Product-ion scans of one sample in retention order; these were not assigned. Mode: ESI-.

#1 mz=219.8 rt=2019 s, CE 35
202.0 999
201.3 803
148.2 109
220.0 79
183.3 62
184.1 59
203.3 50
176.0 47
175.2 35
173.7 27

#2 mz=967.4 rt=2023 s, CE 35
949.4 999
907.2 150
952.7 96

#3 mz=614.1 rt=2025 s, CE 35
604.9 999
605.9 795
590.4 454
595.7 260
569.1 205
568.1 194
554.0 182
518.4 159
474.1 139
591.9 125

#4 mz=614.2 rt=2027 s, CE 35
568.3 999
597.2 643
552.8 539
597.8 407
547.7 384
596.1 365
598.7 207
468.1 202
584.8 200
555.1 102

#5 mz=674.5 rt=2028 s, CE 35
656.6 999
628.1 927
654.8 212
637.7 191
560.2 176
655.7 171
671.9 126
665.0 126
645.9 60

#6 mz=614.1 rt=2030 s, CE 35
538.0 999
596.0 750
605.4 690
570.1 466
470.8 413
467.1 287
572.9 207
578.4 180
552.2 176
545.1 163

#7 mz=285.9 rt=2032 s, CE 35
240.0 999
267.3 207
242.0 91
268.0 68
249.9 50
162.0 48
248.1 34
197.7 33
215.8 22
201.0 18

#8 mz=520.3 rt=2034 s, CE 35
473.9 999
484.1 802
475.0 731
502.3 669
503.1 392
476.8 360
497.4 342
413.0 317
452.0 289
357.1 282

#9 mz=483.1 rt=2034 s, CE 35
465.0 999
438.0 806
434.5 664
439.2 645
437.0 638
408.1 630
442.0 517
436.3 390
415.1 309
399.8 303

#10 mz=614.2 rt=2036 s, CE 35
545.7 999
613.8 969
567.9 761
557.9 476
596.4 306
569.1 282
289.1 191
586.1 165
524.6 103

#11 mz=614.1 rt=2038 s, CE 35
596.0 999
568.2 665
546.0 592
518.3 277
495.2 208
389.1 141
606.5 93
448.8 86
586.0 80
293.1 75

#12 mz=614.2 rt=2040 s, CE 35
573.2 999
596.3 720
536.6 474
568.0 379
530.0 360
539.7 360
551.8 327
529.1 224
600.3 216
593.7 195

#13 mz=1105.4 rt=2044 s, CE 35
1086.0 999
875.9 415
1059.7 372
796.5 108

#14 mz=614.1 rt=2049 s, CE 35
596.0 999
551.7 808
527.7 735
557.5 662
592.3 615
568.0 560
468.7 511
570.9 510
518.4 484
419.5 453

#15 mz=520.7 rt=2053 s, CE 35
475.1 999
447.0 961
502.1 652
459.1 498
453.0 482
503.2 451
250.2 398
477.1 314
512.0 290
474.2 255

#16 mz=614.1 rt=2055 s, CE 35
604.2 999
573.0 873
591.2 734
543.8 713
523.7 653
599.8 469
514.5 420
568.2 396
595.7 322
498.9 209

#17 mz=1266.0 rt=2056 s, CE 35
1106.1 999

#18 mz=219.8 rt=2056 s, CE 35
202.0 999
201.1 909
175.1 112
205.0 72
173.1 69
219.9 68
185.3 60
175.9 54
174.2 48
184.0 22

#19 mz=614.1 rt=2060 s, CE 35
586.4 999
605.5 968
524.1 568
568.3 545
603.8 500
551.9 402
530.0 390
569.1 271
585.0 244
595.6 208

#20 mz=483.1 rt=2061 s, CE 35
465.1 999
385.0 906
436.8 755
338.7 468
423.4 246
224.8 211
441.8 205
439.9 194
466.2 183
331.2 148

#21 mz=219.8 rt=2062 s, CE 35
201.9 999
201.0 623
204.7 85
219.8 78
184.1 66
181.8 65
175.9 55
204.0 46
183.0 29
164.2 28

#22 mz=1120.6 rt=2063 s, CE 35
1089.7 999

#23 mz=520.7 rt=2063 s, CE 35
503.0 999
475.0 993
493.0 932
505.2 814
483.4 425
457.2 412
452.0 368
477.3 316
473.7 295
437.2 239

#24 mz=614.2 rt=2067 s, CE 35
595.6 999
604.8 526
567.9 505
529.8 487
596.4 485
570.0 459
591.4 340
569.2 313
540.0 271
529.0 246

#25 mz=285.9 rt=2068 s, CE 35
239.9 999
241.9 89
267.3 55
267.9 38
224.1 33
229.2 33
244.1 26
215.7 25
172.2 24
269.1 21

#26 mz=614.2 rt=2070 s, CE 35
591.3 999
604.7 487
595.8 487
444.3 466
568.1 380
583.8 349
599.1 252
552.0 237
517.8 206
570.9 201

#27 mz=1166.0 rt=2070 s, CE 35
1006.0 999
719.3 464
1158.8 139

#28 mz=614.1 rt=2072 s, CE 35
595.7 999
567.8 583
577.7 503
582.1 372
571.0 294
545.9 209
568.4 195
467.9 180
599.1 177
570.2 122

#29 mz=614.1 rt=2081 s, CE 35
596.9 999
596.0 968
605.4 718
598.7 671
591.4 493
474.1 450
573.2 415
568.1 396
552.5 366
549.9 318

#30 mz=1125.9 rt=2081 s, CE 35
1068.6 999
1024.5 501
1086.5 394

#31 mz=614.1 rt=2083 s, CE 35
577.9 999
585.8 862
586.5 751
540.8 727
595.8 619
542.2 461
523.7 322
613.7 300
481.1 249

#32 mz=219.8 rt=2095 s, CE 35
202.0 999
201.2 936
176.1 97
204.8 93
175.2 63
172.9 56
185.2 27
178.1 15
219.9 11

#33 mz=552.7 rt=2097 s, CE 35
534.9 999
401.2 850
506.2 748
496.6 729
478.5 287
392.0 261
490.7 245
468.8 236
274.1 212
528.8 193

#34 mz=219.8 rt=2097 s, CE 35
201.2 999
202.0 732
175.8 149
149.0 67
220.0 52
183.1 52
205.0 31
183.9 23
173.2 14
173.9 14

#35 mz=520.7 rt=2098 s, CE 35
477.1 999
475.1 863
497.2 559
503.9 536
502.8 531
511.1 454
458.0 330
493.1 282
501.7 237
457.3 170

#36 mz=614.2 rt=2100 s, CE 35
568.0 999
614.1 598
596.6 584
595.8 516
578.2 399
528.9 335
553.1 291
529.9 283
568.9 158
479.8 135

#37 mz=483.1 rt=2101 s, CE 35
464.9 999
436.6 750
438.0 417
408.7 356
417.7 287
437.4 269
411.1 267
354.0 261
406.8 200
388.0 166

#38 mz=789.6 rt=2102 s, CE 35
771.7 999
789.5 336
692.9 218
772.9 127

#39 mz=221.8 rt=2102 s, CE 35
203.9 999
178.1 177
203.2 103
207.0 80
221.9 69
187.0 57
175.9 32
177.3 32

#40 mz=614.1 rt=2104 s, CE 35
567.9 999
605.4 457
596.0 360
310.2 265
525.9 262
591.8 186
572.4 176
519.1 99
587.4 80

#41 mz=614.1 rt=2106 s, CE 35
582.3 999
568.0 808
526.0 544
514.9 420
596.9 415
593.9 369
484.5 327
468.5 272
528.7 272
595.7 253

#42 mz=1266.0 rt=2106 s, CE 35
1106.0 999
1246.2 112

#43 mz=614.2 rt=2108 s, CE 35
567.7 999
596.7 785
540.9 691
577.7 675
595.9 614
518.1 418
545.8 285
525.1 262
604.5 254
517.4 249

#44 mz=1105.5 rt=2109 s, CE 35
1041.8 999
1096.2 795
1059.9 747
1085.9 330

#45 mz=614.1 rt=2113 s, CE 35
596.1 999
613.8 804
597.0 690
567.3 647
568.3 599
570.5 510
577.8 510
483.0 424
518.1 227
600.0 224

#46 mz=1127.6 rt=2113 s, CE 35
1094.5 999

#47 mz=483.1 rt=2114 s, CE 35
437.0 999
459.3 456
473.9 280
259.3 260
465.1 192
376.0 188
451.4 185
207.0 182
399.4 179
483.0 132

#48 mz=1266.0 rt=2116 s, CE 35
1105.7 999
906.1 480
1006.1 466

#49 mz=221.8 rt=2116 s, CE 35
203.8 999
178.0 408
206.5 405
175.9 144
222.0 93
205.1 61
154.0 52
185.8 46
194.1 42
134.1 29

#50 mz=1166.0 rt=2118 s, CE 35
1005.8 999
1147.7 258
955.6 239

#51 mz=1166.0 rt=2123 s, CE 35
1006.1 999
1037.8 39

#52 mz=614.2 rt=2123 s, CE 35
569.6 999
483.1 668
595.8 451
568.4 358
302.2 318
567.5 275
596.8 267
521.8 249
554.8 188
577.6 187

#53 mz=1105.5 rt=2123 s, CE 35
980.1 999

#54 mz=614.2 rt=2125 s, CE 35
539.9 999
595.8 947
523.9 672
581.8 661
596.8 638
528.9 370
526.8 356
529.9 275
585.9 260
570.5 255

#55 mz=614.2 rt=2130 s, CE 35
567.8 999
592.4 643
569.7 476
553.0 289
605.3 258
614.3 257
596.5 205
595.8 194
549.0 100
488.1 72

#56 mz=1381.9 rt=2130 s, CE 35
1366.6 999

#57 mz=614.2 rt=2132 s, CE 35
568.0 999
585.8 439
595.9 350
614.2 327
561.5 296
521.8 191
579.3 133
599.6 130
587.7 87
546.2 79

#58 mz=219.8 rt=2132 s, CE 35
201.1 999
202.0 674
172.9 120
175.3 73
121.0 47
203.1 42
190.8 35
181.9 32
174.0 13

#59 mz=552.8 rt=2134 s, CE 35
543.2 999
507.1 704
534.5 420
491.3 178
536.3 157
544.1 154
512.0 122
456.1 75

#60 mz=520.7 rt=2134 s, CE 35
474.3 999
502.2 561
503.1 531
309.9 361
474.9 324
510.8 218
497.4 207
452.1 75
511.7 59

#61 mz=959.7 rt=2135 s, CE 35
889.3 999
940.8 340

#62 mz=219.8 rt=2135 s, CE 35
201.9 999
201.2 976
220.1 149
175.1 137
146.0 64
173.8 60
184.1 49
204.8 46
172.8 36
185.3 36

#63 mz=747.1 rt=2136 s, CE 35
715.5 999
672.8 793
700.9 631
746.9 476
698.1 363
733.6 345
674.9 330
711.1 306
680.7 299
707.2 271

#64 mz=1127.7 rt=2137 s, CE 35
1118.4 999
1065.3 349
1048.5 249

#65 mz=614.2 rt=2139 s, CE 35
591.0 999
551.0 700
569.7 560
549.4 396
526.2 394
530.2 361
606.0 165
596.4 139
509.0 113
501.1 95

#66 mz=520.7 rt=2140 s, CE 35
474.3 999
463.6 665
503.1 599
436.0 424
492.7 357
344.2 342
445.6 340
475.1 325
452.7 255
447.0 246

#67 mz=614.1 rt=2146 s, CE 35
561.3 999
567.7 710
546.7 688
607.8 597
569.3 533
497.6 511
578.3 329
613.7 320
570.0 311
564.3 301

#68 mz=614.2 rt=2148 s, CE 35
526.1 999
596.8 738
374.0 626
601.5 603
577.0 559
568.2 515
397.1 400
401.2 382
567.5 283
545.8 270

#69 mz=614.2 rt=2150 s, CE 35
559.9 999
570.5 748
525.7 675
568.1 398
582.9 153
540.0 131
548.1 115
397.9 99

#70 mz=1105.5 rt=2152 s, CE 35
1091.3 999
1086.0 423

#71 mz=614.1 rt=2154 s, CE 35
597.0 999
595.7 482
605.3 378
525.9 266
484.0 180
524.6 159
460.7 90
568.1 72
553.2 60
569.6 42

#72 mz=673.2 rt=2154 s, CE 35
627.1 999
655.8 889
649.8 816
627.7 599
641.3 583
580.8 326
629.4 279
636.9 216
654.7 131

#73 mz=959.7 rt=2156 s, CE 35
940.9 999
937.4 891
947.6 256
897.6 188
942.5 104

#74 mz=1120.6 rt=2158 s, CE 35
1120.5 999
1111.6 951
1057.4 509

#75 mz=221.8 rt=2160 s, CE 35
204.0 999
203.3 375
178.0 257
176.0 224
221.7 87
201.1 84
128.1 57
177.1 49

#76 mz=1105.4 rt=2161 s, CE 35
1086.1 999
1031.5 379
1036.5 286
1096.5 227
946.8 99

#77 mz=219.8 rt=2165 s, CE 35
201.1 999
202.0 959
174.8 138
219.7 126
175.9 53
121.9 47
204.9 33
177.4 23
147.9 23
138.3 18

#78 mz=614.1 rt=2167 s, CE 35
604.7 999
526.9 802
545.9 547
595.4 536
568.0 498
518.1 396
523.9 378
528.9 354
596.2 315
566.4 282

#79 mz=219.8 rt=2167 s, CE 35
201.2 999
202.0 793
204.9 128
83.1 126
175.2 93
219.7 81
173.2 68
114.9 33
204.0 27
146.0 16

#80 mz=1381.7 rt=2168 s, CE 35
1374.3 999
574.7 205

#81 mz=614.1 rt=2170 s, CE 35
518.2 999
592.5 801
595.7 644
235.1 520
364.8 435
568.1 431
585.9 413
591.1 380
549.3 309
526.8 220

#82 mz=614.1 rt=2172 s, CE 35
572.1 999
578.0 771
554.8 618
596.0 532
547.1 458
568.4 378
586.8 317
567.7 201
468.6 163
570.8 163

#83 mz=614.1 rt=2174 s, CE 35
568.0 999
420.4 592
613.9 492
565.8 337
567.1 309
576.5 300
523.9 264
585.0 199
569.8 73
552.0 54

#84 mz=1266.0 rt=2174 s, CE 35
1105.6 999

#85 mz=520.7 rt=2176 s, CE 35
502.8 999
475.8 759
489.0 677
474.9 624
476.9 607
375.1 486
519.0 335
424.4 234
461.3 194
459.1 194

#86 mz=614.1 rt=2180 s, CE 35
570.0 999
614.4 653
529.3 646
567.9 639
596.1 630
561.0 552
597.2 437
576.3 329
307.9 280
541.0 238

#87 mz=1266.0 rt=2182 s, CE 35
1106.4 999
1247.5 900

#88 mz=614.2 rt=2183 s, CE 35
567.9 999
595.7 853
569.7 579
605.8 380
577.5 332
596.9 300
587.7 219
326.1 170
315.2 122
405.4 95

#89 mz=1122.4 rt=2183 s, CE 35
1094.6 999
926.6 377
1122.7 253
1102.1 247

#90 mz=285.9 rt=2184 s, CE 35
240.0 999
268.0 184
257.9 86
267.1 82
242.0 69
241.0 52
223.2 34
270.3 32
269.2 23
249.9 13

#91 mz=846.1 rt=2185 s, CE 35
810.3 999
846.3 690
525.3 562
790.8 448
577.5 150
800.3 87
748.4 74
685.9 68

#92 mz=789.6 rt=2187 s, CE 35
771.7 999
775.8 357
653.7 307
749.2 244
781.2 180
676.4 168
743.6 131
356.0 118

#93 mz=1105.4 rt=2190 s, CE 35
1046.9 999
1086.2 809
874.3 671
1042.0 464

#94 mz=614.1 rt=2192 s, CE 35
545.8 999
606.0 961
569.3 723
600.2 624
558.7 598
567.9 584
596.1 385
597.1 194
524.1 149
556.2 118

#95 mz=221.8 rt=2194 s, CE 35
203.8 999
178.1 212
177.1 87
195.0 56
204.9 50
183.8 27
207.1 22

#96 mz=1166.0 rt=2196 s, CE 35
1006.3 999
906.2 314
1122.3 152
1119.7 90
1076.5 55

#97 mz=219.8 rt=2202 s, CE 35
201.2 999
201.9 793
182.1 42
204.8 34
175.9 31
175.0 31
147.9 14

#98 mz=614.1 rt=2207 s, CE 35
543.3 999
596.6 711
569.4 509
600.3 493
547.1 370
568.0 296
436.4 217
500.4 180
578.5 169
539.7 79

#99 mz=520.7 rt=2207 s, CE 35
511.7 999
503.0 500
502.2 312
498.0 264
491.9 184
477.1 158
461.2 55
453.0 46
506.0 45

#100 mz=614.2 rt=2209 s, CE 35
605.0 999
547.2 693
569.5 615
413.2 526
567.8 454
595.7 427
571.6 389
568.8 329
523.5 301
599.6 299

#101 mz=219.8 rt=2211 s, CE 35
201.0 999
201.9 827
176.2 80
175.3 76
204.6 53
219.9 45
184.8 44
152.0 33
126.8 29
189.9 22

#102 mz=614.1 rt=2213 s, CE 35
567.9 999
595.9 650
566.5 454
571.0 279
541.9 232
596.7 206
568.8 179
305.1 152
449.2 149
597.7 143

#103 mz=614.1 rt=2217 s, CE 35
568.0 999
580.0 832
563.8 761
596.1 745
604.9 674
591.4 670
533.5 600
569.3 491
571.2 154
513.7 117

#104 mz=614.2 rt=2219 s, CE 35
568.0 999
551.0 254
541.0 181
614.5 180
567.2 131
605.9 125
596.8 105
525.9 77
590.6 75
457.9 71

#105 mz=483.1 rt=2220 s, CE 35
437.0 999
461.1 512
464.4 498
459.5 458
474.0 423
474.9 398
465.2 316
439.1 314
391.0 246
369.3 240

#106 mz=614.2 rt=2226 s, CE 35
567.9 999
546.1 652
534.0 541
591.0 437
549.7 419
529.7 332
596.1 316
525.8 245
586.5 210
569.7 200

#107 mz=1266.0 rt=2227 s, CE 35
1106.1 999
1230.3 445
1200.5 158
1266.1 112
1254.5 63

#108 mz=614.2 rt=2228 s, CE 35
613.9 999
610.2 717
567.5 520
504.5 463
550.7 401
570.1 368
594.9 222
545.7 173
455.7 164
520.2 150

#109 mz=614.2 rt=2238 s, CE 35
545.7 999
569.8 493
568.0 456
614.0 348
529.4 314
604.7 313
578.3 248
329.1 161
569.1 133
561.6 117

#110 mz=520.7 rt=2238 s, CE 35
503.0 999
501.9 434
514.0 433
476.9 420
405.4 358
440.2 301
459.0 212
475.0 205
400.0 179
474.0 171

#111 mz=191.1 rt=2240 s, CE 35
173.1 999
146.8 711
176.2 15

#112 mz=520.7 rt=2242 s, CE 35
503.1 999
475.3 500
474.0 486
502.1 447
375.0 330
497.5 268
505.1 259
490.0 236
495.0 225
458.0 156

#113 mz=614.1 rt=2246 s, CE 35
604.4 999
567.6 492
524.9 486
588.6 486
595.9 456
569.0 440
518.1 428
558.5 402
596.8 371
525.9 267

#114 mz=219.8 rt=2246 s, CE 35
201.1 999
201.9 928
175.0 180
204.8 108
174.0 100
219.8 74
202.9 69
161.0 39
93.0 38
185.1 35

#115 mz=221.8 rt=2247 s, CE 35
203.8 999
203.1 315
149.0 113
205.3 72
176.0 71
175.1 68
165.9 55
178.0 55
181.9 39
177.3 27

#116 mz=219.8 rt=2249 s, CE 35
201.1 999
201.8 908
175.4 109
173.7 65
177.8 30
219.7 23
184.0 22
173.0 22
176.2 21
204.2 12

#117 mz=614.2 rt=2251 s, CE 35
595.6 999
552.8 695
525.5 616
596.3 503
570.7 446
614.0 431
457.8 340
567.7 295
470.0 284
604.8 265

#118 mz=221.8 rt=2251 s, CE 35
203.7 999
178.1 215
176.9 121
201.9 95
186.0 93
179.9 62
176.1 59
222.0 48
205.3 48
204.6 43

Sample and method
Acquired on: LTQ-FT (Thermo Fisher Scientific)
This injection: blank injection
Title: LC-MS analysis of parsley
